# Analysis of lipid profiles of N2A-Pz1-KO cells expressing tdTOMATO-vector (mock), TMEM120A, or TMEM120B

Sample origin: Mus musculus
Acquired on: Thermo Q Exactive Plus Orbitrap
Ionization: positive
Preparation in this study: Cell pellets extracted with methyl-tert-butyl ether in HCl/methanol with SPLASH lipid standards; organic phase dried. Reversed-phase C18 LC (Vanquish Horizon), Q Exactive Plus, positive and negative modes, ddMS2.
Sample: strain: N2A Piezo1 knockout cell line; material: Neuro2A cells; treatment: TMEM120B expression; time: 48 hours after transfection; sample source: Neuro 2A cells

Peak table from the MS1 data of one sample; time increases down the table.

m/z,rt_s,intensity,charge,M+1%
653.5900,888,3.4e5,-,-
684.6491,888,3.3e5,-,-
584.5604,888,2.5e5,1,39
714.6788,888,1.5e5,-,-
832.6435,888,1.3e5,-,-
430.2584,888,1.2e5,-,-
693.6210,888,1.0e5,-,-
619.5264,889,8.0e5,1,38
342.3078,889,2.8e5,-,-
714.6232,889,2.2e5,-,-
558.5599,889,1.7e5,-,-
388.3415,889,1.4e5,-,-
316.3205,889,1.2e5,-,-
607.5551,889,1.0e5,-,-
606.6179,889,9.9e4,-,-
655.6055,889,8.7e4,-,-
601.5956,889,3.3e5,-,-
855.7022,889,1.8e5,-,-
833.6814,889,1.5e5,-,-
703.5736,889,1.1e5,-,-
894.6926,890,8.2e5,-,-
628.5501,890,2.8e5,-,-
617.5804,890,1.9e5,-,-
589.5013,890,1.3e5,-,-
668.6190,890,6.9e5,1,56
759.6529,890,1.6e5,-,-
600.5921,891,7.1e5,-,-
564.5425,891,6.5e5,-,-
701.6473,891,4.6e5,-,-
829.7140,891,2.9e5,-,-
642.6382,891,2.2e5,-,-
623.5799,891,2.1e5,-,-
638.5976,891,1.5e5,-,-
1054.2958,891,1.3e5,-,-
623.5601,891,5.7e5,-,-
710.6648,891,3.0e5,-,-
588.4979,891,2.7e5,-,-
1016.8240,891,2.3e5,-,-
698.6650,891,1.9e5,-,-
654.6387,891,1.1e5,-,-
